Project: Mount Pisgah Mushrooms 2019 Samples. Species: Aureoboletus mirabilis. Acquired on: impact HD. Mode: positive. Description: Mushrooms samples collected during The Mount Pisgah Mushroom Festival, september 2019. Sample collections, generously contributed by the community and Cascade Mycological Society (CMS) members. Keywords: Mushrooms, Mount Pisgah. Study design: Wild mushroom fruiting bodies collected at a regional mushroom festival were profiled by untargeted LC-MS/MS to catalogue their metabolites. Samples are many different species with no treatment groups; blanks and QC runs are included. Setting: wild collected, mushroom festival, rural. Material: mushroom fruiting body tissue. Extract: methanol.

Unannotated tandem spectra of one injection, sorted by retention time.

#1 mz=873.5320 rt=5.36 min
154.989[66]; 247.228[9]; 265.239[42]; 337.264[13]; 339.280[100]; 340.283[24]; 419.249[39]; 420.253[10]; 459.243[39]; 460.247[9]

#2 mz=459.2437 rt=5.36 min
84.051[28]; 102.027[20]; 130.062[51]; 176.109[38]; 194.984[27]; 222.117[100]; 339.280[71]; 340.284[17]; 441.233[13]; 459.244[92]

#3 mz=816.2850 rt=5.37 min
91.026[9]; 291.054[16]; 309.065[89]; 310.069[26]; 399.116[12]; 407.270[9]; 435.303[17]; 520.359[14]; 522.374[100]; 523.377[17]

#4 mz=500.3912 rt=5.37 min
144.079[5]; 236.134[100]; 237.137[13]; 482.380[18]; 483.384[6]; 498.375[4]; 500.391[90]

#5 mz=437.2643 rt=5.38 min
95.057[18]; 98.956[54]; 109.074[11]; 121.076[14]; 135.093[17]; 154.988[93]; 265.238[18]; 337.264[23]; 339.280[100]; 340.284[22]

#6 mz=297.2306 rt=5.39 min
81.040[11]; 93.041[7]; 95.057[27]; 109.074[17]; 121.077[6]; 135.092[6]; 169.138[28]; 183.118[100]; 184.121[9]; 251.222[10]

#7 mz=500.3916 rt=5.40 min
144.079[5]; 236.134[100]; 237.137[12]; 482.380[15]; 483.383[5]; 498.375[7]; 500.391[67]

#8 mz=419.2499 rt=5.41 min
83.056[10]; 95.057[18]; 98.956[42]; 107.058[12]; 109.073[13]; 121.076[17]; 135.093[11]; 149.110[11]; 154.988[100]; 263.222[11]

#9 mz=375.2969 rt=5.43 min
157.080[36]; 195.098[31]; 209.115[36]; 223.132[28]; 235.133[59]; 236.138[20]; 249.149[81]; 250.156[74]; 251.164[48]; 375.297[100]

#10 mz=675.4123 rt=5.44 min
184.054[83]; 319.213[67]; 320.220[45]; 329.285[45]; 367.238[31]; 375.243[100]; 376.245[50]; 435.319[44]; 673.409[55]; 675.415[54]

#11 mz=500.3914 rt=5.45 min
144.079[5]; 236.134[100]; 237.137[12]; 480.365[6]; 482.380[10]; 483.384[4]; 498.375[24]; 500.391[51]

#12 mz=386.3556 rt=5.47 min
95.058[9]; 130.098[32]; 252.254[30]; 264.253[20]; 270.265[32]; 282.266[100]; 283.270[22]; 300.277[83]; 301.284[18]; 386.353[16]

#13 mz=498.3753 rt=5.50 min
144.079[5]; 236.134[100]; 237.137[10]; 337.264[3]; 409.286[11]; 480.365[13]; 481.369[5]; 482.378[3]; 496.357[7]; 498.376[59]

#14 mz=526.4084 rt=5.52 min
144.079[6]; 236.134[100]; 237.138[13]; 508.398[17]; 509.399[9]; 526.408[92]

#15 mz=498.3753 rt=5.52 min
144.079[4]; 209.137[3]; 236.134[100]; 237.137[15]; 409.286[6]; 480.364[14]; 481.370[3]; 482.377[3]; 496.358[7]; 498.375[63]

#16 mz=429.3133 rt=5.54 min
81.039[2]; 128.010[5]; 138.032[3]; 154.028[7]; 156.043[2]; 159.095[6]; 265.236[2]; 410.283[32]; 411.286[9]; 429.312[100]

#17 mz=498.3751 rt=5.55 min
144.078[5]; 187.129[4]; 201.145[5]; 236.134[100]; 237.138[13]; 295.230[8]; 409.286[9]; 480.364[12]; 496.358[6]; 498.375[57]

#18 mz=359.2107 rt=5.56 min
95.058[9]; 133.075[9]; 159.094[8]; 287.176[8]; 293.166[10]; 299.182[8]; 311.178[14]; 332.285[10]; 357.118[8]; 359.209[100]

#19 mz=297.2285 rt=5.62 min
81.038[13]; 93.041[8]; 95.056[10]; 105.042[10]; 123.090[8]; 145.078[39]; 171.096[8]; 183.064[8]; 253.179[8]; 297.229[100]

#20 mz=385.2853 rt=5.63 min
86.029[7]; 107.060[7]; 109.076[12]; 128.047[13]; 131.059[8]; 135.093[7]; 348.280[10]; 366.301[7]; 383.283[8]; 385.284[100]

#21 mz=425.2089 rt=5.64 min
159.095[4]; 207.045[3]; 281.123[20]; 282.127[3]; 309.122[5]; 365.185[51]; 366.187[12]; 369.144[5]; 383.193[3]; 425.209[100]

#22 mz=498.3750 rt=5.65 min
144.078[6]; 236.134[100]; 237.137[12]; 337.264[4]; 409.287[6]; 480.363[14]; 481.369[5]; 496.361[6]; 498.375[66]

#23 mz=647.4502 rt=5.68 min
333.230[23]; 334.233[5]; 335.209[100]; 336.213[23]

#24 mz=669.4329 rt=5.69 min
104.965[34]; 297.169[8]; 317.198[5]; 353.161[6]; 357.192[100]; 358.197[26]; 579.385[27]; 580.388[9]; 666.453[12]; 667.457[6]

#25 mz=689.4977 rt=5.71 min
335.209[45]; 336.213[10]; 357.192[4]; 377.258[100]; 378.262[26]; 379.267[4]

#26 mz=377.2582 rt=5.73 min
157.079[7]; 209.115[6]; 223.131[5]; 235.133[9]; 249.150[10]; 250.157[8]; 251.164[7]; 337.194[6]; 375.296[15]; 377.258[100]

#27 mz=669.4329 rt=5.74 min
263.220[39]; 315.182[50]; 315.219[26]; 317.197[49]; 319.213[27]; 337.166[35]; 337.266[42]; 339.184[72]; 357.194[100]; 377.258[32]

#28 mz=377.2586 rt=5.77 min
89.030[21]; 133.061[13]; 151.074[5]; 195.103[20]; 249.147[8]; 250.156[4]; 251.032[30]; 319.184[7]; 375.295[9]; 377.257[100]

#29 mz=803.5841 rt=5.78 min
361.227[8]; 377.258[4]; 447.282[5]; 449.298[100]; 450.301[31]; 451.305[5]; 465.292[14]; 466.296[4]; 467.309[5]

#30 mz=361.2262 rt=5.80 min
95.020[8]; 98.947[6]; 152.041[5]; 153.048[12]; 174.997[7]; 233.018[7]; 251.032[100]; 252.039[7]; 335.177[7]; 361.227[85]

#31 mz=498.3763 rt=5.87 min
144.079[5]; 236.134[100]; 237.137[14]; 337.267[4]; 409.285[7]; 480.365[11]; 481.368[5]; 496.357[5]; 498.375[61]

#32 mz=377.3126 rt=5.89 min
142.055[9]; 149.110[15]; 157.079[100]; 158.083[13]; 159.095[63]; 171.096[10]; 197.113[8]; 251.164[11]; 252.173[8]; 377.312[68]

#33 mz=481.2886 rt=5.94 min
337.263[2]; 355.216[45]; 356.219[10]; 461.201[1]; 479.315[4]; 481.289[100]

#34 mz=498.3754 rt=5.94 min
144.079[6]; 236.134[100]; 237.137[16]; 337.264[5]; 409.286[8]; 480.365[16]; 481.363[5]; 496.358[8]; 498.375[69]

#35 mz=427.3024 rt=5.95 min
95.058[25]; 107.059[23]; 145.077[26]; 267.159[24]; 285.173[31]; 317.126[24]; 391.293[26]; 409.305[37]; 425.291[25]; 427.300[100]

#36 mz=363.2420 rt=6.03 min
82.980[2]; 89.030[7]; 95.058[3]; 107.045[2]; 133.063[3]; 151.074[12]; 303.216[3]; 333.229[2]; 337.200[2]; 363.241[100]

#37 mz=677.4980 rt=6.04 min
147.095[8]; 161.111[6]; 221.210[17]; 245.212[31]; 263.223[44]; 281.235[7]; 337.225[34]; 338.230[8]; 363.242[100]; 364.245[20]

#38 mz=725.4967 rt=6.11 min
104.965[37]; 325.201[8]; 385.225[100]; 386.228[24]

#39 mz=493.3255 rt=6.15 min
236.134[4]; 433.302[36]; 434.307[13]; 435.310[2]; 493.325[100]

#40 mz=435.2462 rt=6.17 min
95.057[33]; 98.956[67]; 109.074[20]; 154.988[66]; 173.001[19]; 263.224[27]; 337.263[100]; 338.266[25]; 339.279[21]; 433.305[19]

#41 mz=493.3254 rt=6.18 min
433.303[43]; 434.306[14]; 435.309[2]; 493.325[100]

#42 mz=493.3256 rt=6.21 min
236.134[6]; 337.264[2]; 433.303[48]; 434.306[15]; 435.306[2]; 491.309[2]; 491.367[1]; 493.326[100]

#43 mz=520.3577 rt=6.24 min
184.055[8]; 417.291[16]; 418.294[5]; 431.270[8]; 433.287[100]; 434.290[30]; 435.299[6]; 520.358[21]

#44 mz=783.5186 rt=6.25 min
184.054[33]; 317.234[57]; 333.231[27]; 481.288[100]; 482.295[72]; 483.300[17]; 495.267[14]; 497.283[77]; 498.290[36]; 783.520[71]

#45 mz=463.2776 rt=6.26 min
131.022[1]; 355.216[35]; 356.218[10]; 463.277[100]

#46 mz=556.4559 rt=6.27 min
144.080[4]; 236.134[81]; 237.137[9]; 538.442[15]; 539.448[8]; 556.455[100]

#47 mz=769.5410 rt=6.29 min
187.017[5]; 317.235[47]; 318.238[9]; 481.288[100]; 482.295[70]; 483.298[18]; 766.659[3]; 769.541[48]

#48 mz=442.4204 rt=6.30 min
186.166[42]; 187.169[8]; 252.254[16]; 264.255[15]; 270.266[24]; 282.267[100]; 283.270[27]; 300.277[91]; 301.281[20]; 442.418[32]

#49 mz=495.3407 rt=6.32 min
236.134[12]; 337.266[2]; 409.286[3]; 433.302[1]; 435.318[42]; 436.322[14]; 437.327[2]; 480.366[2]; 493.325[3]; 495.341[100]

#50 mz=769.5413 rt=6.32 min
317.235[52]; 318.238[11]; 479.271[16]; 480.281[13]; 481.288[100]; 482.295[69]; 483.298[19]; 766.660[28]; 767.663[15]; 769.541[41]

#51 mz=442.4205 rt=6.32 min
186.166[42]; 252.253[15]; 264.256[14]; 270.265[23]; 282.266[100]; 283.270[20]; 300.278[81]; 301.282[17]; 424.410[8]; 442.420[23]

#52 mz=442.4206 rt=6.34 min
186.166[42]; 252.256[15]; 254.270[9]; 264.254[16]; 270.266[24]; 282.267[100]; 283.269[14]; 300.278[80]; 301.281[18]; 442.419[29]

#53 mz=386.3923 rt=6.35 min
95.057[11]; 104.965[20]; 324.352[5]; 338.369[37]; 339.370[9]; 350.368[17]; 368.381[100]; 369.384[21]; 384.321[5]; 386.392[7]

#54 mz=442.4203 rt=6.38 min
184.149[6]; 186.166[38]; 252.255[9]; 264.256[14]; 270.266[21]; 282.266[100]; 283.269[24]; 300.278[80]; 301.282[13]; 442.420[21]

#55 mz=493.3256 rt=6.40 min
154.988[5]; 189.108[3]; 236.133[18]; 337.263[6]; 355.216[14]; 356.217[3]; 433.302[100]; 434.305[34]; 435.309[5]; 493.326[19]

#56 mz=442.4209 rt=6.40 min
95.057[9]; 186.166[31]; 252.253[18]; 264.252[12]; 270.266[22]; 282.266[100]; 283.270[21]; 300.278[87]; 301.280[22]; 442.418[30]

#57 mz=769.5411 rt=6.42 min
317.235[42]; 318.238[10]; 481.289[100]; 482.295[62]; 483.298[15]; 766.548[31]; 766.657[14]; 767.551[16]; 767.662[9]; 769.545[15]

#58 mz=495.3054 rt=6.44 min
154.987[8]; 236.134[100]; 237.139[7]; 263.225[6]; 337.264[19]; 355.217[9]; 409.287[6]; 480.368[9]; 493.326[11]; 493.376[8]

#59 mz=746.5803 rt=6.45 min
259.228[50]; 272.246[35]; 276.256[100]; 277.253[25]; 294.268[19]; 368.308[14]; 530.490[46]; 531.494[16]; 548.501[56]; 549.505[30]

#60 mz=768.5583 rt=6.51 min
187.018[3]; 317.234[34]; 318.239[6]; 481.289[84]; 482.295[49]; 483.298[11]; 502.406[4]; 766.657[16]; 768.562[100]
